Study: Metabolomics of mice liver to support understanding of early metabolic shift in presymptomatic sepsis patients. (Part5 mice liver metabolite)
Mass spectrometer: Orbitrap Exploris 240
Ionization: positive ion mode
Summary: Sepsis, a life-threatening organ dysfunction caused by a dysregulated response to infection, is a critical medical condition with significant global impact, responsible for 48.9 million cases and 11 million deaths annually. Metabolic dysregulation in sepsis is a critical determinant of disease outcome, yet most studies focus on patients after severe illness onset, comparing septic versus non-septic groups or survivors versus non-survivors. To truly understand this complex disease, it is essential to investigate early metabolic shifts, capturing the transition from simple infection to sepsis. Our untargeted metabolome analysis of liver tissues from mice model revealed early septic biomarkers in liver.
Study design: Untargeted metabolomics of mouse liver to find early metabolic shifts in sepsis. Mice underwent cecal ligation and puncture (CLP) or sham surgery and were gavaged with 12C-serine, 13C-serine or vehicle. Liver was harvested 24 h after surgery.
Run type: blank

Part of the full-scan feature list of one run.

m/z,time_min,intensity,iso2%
257.248,10.71,6.0e4,-
705.438,10.72,2.7e5,-
401.338,10.72,1.8e5,-
243.195,10.72,8.0e4,-
326.147,10.72,6.4e4,-
532.711,10.72,5.9e4,-
688.522,10.73,3.5e5,-
479.371,10.73,8.7e4,-
402.358,10.73,8.0e4,-
564.359,10.73,7.7e4,-
70.073,10.73,6.5e4,-
103.050,10.73,6.5e4,-
211.094,10.73,6.1e4,-
397.272,10.74,7.5e4,-
644.495,10.75,4.2e5,-
683.424,10.75,3.9e5,-
328.321,10.75,7.7e4,-
255.158,10.75,7.5e4,-
323.916,10.75,7.3e4,-
549.416,10.75,7.0e4,-
368.425,10.76,3.3e5,-
347.126,10.76,7.8e4,-
548.452,10.76,7.7e4,-
601.375,10.76,7.2e4,-
185.154,10.76,7.2e4,-
172.170,10.76,6.0e4,-
136.989,10.77,6.6e4,-
491.309,10.78,8.3e4,-
97.101,10.78,6.8e4,-
187.096,10.78,6.0e4,-
144.102,10.78,5.9e4,-
133.960,10.78,5.7e4,-
131.070,10.78,5.6e4,-
716.437,10.79,7.3e4,-
246.862,10.79,7.0e4,-
619.528,10.79,6.7e4,-
193.971,10.79,6.2e4,-
446.802,10.79,5.8e4,-
86.060,10.81,9.6e4,-
249.206,10.81,8.4e4,-
565.855,10.81,6.8e4,-
197.117,10.81,6.0e4,-
576.378,10.82,2.8e5,-
521.829,10.82,8.8e4,-
760.542,10.82,7.4e4,-
529.383,10.82,7.2e4,-
113.096,10.82,7.0e4,-
695.500,10.82,6.9e4,-
150.112,10.82,6.7e4,-
237.185,10.82,6.6e4,-
143.107,10.82,5.7e4,-
513.419,10.83,2.0e5,-
369.429,10.83,9.7e4,-
193.122,10.83,8.0e4,-
144.983,10.83,7.5e4,-
225.185,10.83,6.5e4,-
483.377,10.84,1.2e5,-
507.369,10.84,1.1e5,-
543.842,10.84,9.5e4,-
277.180,10.84,8.8e4,-
207.159,10.84,7.1e4,-
313.178,10.84,6.3e4,-
670.232,10.84,5.2e4,-
602.429,10.85,7.7e4,-
84.044,10.85,7.5e4,-
267.231,10.85,7.5e4,-
139.075,10.85,7.2e4,-
193.159,10.85,6.8e4,-
440.268,10.85,6.0e4,-
281.247,10.86,1.9e5,-
485.356,10.86,1.3e5,-
358.308,10.86,9.9e4,-
213.160,10.86,6.9e4,-
424.364,10.87,3.5e5,-
463.342,10.87,1.6e5,-
580.417,10.87,1.0e5,-
363.311,10.87,9.2e4,-
557.349,10.87,7.9e4,-
336.311,10.87,7.8e4,-
319.284,10.87,7.6e4,-
229.143,10.87,6.9e4,-
187.133,10.87,6.8e4,-
287.269,10.87,6.6e4,-
244.227,10.87,6.5e4,-
148.977,10.87,6.5e4,-
422.311,10.87,6.4e4,-
336.326,10.88,3.0e5,-
483.816,10.88,8.2e4,-
257.248,10.88,7.5e4,-
702.416,10.88,6.5e4,-
111.080,10.88,6.4e4,-
237.148,10.88,6.0e4,-
672.490,10.89,1.9e5,-
746.561,10.89,8.7e4,-
287.149,10.89,6.8e4,-
441.330,10.90,1.5e5,-
579.362,10.90,9.9e4,-
291.232,10.90,9.0e4,-
702.537,10.90,8.0e4,-
470.812,10.90,7.3e4,-
331.889,10.90,7.2e4,-
593.443,10.90,5.4e4,-
628.463,10.91,2.1e5,-
420.319,10.91,1.0e5,-
246.862,10.91,7.5e4,-
540.447,10.93,3.6e5,-
620.404,10.93,1.9e5,-
472.781,10.93,7.0e4,-
125.032,10.93,6.9e4,-
558.403,10.94,1.1e5,-
421.340,10.94,8.8e4,-
253.142,10.94,6.9e4,-
246.178,10.94,6.8e4,-
153.127,10.94,6.3e4,-
309.241,10.94,6.0e4,-
88.039,10.94,5.8e4,-
536.390,10.95,1.1e5,-
514.377,10.95,9.3e4,-
195.101,10.95,5.7e4,-
399.359,10.96,4.4e5,-
584.437,10.96,2.6e5,-
776.574,10.97,1.9e5,-
468.290,10.97,1.2e5,-
397.304,10.97,9.7e4,-
492.364,10.98,1.1e5,-
732.547,10.99,3.4e5,-
365.303,10.99,1.0e5,-
469.295,10.99,8.1e4,-
215.126,10.99,7.0e4,-
672.411,10.99,6.3e4,-
230.890,11.00,5.9e4,-
503.822,11.01,3.1e5,-
540.410,11.01,2.7e5,-
471.796,11.01,2.3e5,-
507.794,11.01,1.9e5,-
664.426,11.01,1.3e5,-
481.817,11.01,7.2e4,-
467.875,11.01,6.7e4,-
103.050,11.01,6.5e4,-
315.134,11.01,6.4e4,-
255.232,11.02,4.5e5,-
584.473,11.02,2.0e5,-
237.221,11.02,1.9e5,-
242.248,11.02,8.8e4,-
231.232,11.02,7.1e4,-
237.185,11.02,6.6e4,-
135.102,11.02,6.4e4,-
127.075,11.04,6.9e4,-
359.243,11.04,6.8e4,-
952.579,11.05,2.7e5,-
760.463,11.05,8.3e4,-
716.437,11.05,8.0e4,-
103.075,11.05,6.4e4,-
377.326,11.05,6.3e4,-
485.306,11.06,4.2e5,-
496.385,11.06,2.3e5,-
716.515,11.06,1.8e5,-
85.101,11.06,8.0e4,-
521.829,11.06,7.6e4,-
172.170,11.06,7.3e4,-
461.363,11.07,9.8e4,-
187.133,11.07,7.4e4,-
619.527,11.07,7.1e4,-
908.552,11.08,3.4e5,-
71.086,11.08,2.4e5,-
277.180,11.08,8.7e4,-
136.990,11.08,8.4e4,-
139.075,11.08,7.7e4,-
518.813,11.08,7.6e4,-
350.947,11.08,7.5e4,-
326.147,11.08,6.7e4,-
300.290,11.08,6.0e4,-
207.159,11.08,5.6e4,-
463.293,11.09,1.8e5,-
708.457,11.09,1.3e5,-
286.274,11.09,9.2e4,-
89.071,11.09,8.1e4,-
167.034,11.09,7.9e4,-
628.500,11.09,7.8e4,-
672.490,11.10,1.7e5,-
452.358,11.10,1.2e5,-
113.132,11.10,1.0e5,-
196.126,11.10,6.6e4,-
402.358,11.10,5.7e4,-
624.236,11.11,8.3e4,-
246.178,11.11,7.6e4,-
446.802,11.11,7.2e4,-
281.912,11.11,7.0e4,-
185.154,11.11,6.9e4,-
103.050,11.11,6.4e4,-
864.526,11.12,4.1e5,-
352.321,11.12,1.1e5,-
511.328,11.12,9.0e4,-
790.589,11.12,7.4e4,-
543.842,11.12,7.3e4,-
507.794,11.12,6.6e4,-
358.368,11.14,2.1e5,-
312.363,11.14,2.0e5,-
429.240,11.14,1.7e5,-
422.327,11.14,1.3e5,-
